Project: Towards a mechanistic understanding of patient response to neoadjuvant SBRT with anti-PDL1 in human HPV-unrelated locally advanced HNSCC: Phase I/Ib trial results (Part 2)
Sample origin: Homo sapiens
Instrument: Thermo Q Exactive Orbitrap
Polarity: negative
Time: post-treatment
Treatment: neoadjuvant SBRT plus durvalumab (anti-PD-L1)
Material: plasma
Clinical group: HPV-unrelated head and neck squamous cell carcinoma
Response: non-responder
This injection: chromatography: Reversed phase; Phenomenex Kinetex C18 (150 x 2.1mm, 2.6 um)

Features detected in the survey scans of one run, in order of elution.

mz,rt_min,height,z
235.973,0.41,6.9e4,-
136.931,0.41,3.9e4,-
166.923,0.41,2.7e4,-
256.959,0.41,2.3e4,-
192.964,0.41,2.0e4,-
218.982,0.41,1.9e4,-
203.022,0.41,1.0e4,-
220.995,0.41,7.6e3,-
248.924,0.41,7.6e3,-
171.955,0.41,6.8e3,-
130.965,0.41,6.8e3,-
346.961,0.41,6.6e3,-
140.001,0.41,6.3e3,-
172.141,0.41,6.2e3,-
226.965,0.41,6.0e3,-
288.936,0.41,5.9e3,-
132.943,0.41,5.7e3,-
207.105,0.41,5.4e3,-
119.060,0.41,5.1e3,-
177.077,0.41,5.1e3,-
170.081,0.41,4.5e3,-
260.902,0.41,4.1e3,-
234.975,0.41,6.6e4,-
242.943,0.41,3.2e4,-
162.967,0.41,1.5e4,-
107.925,0.41,1.2e4,-
162.933,0.41,1.2e4,-
191.946,0.41,8.4e3,-
200.880,0.41,7.4e3,-
112.026,0.41,6.5e3,-
157.011,0.41,6.4e3,-
204.977,0.41,6.3e3,-
175.951,0.41,5.7e3,-
117.044,0.41,5.5e3,-
108.923,0.41,5.4e3,-
139.907,0.41,5.3e3,-
142.019,0.41,4.9e3,-
295.889,0.41,4.8e3,-
169.976,0.41,4.4e3,-
391.020,0.41,3.9e3,-
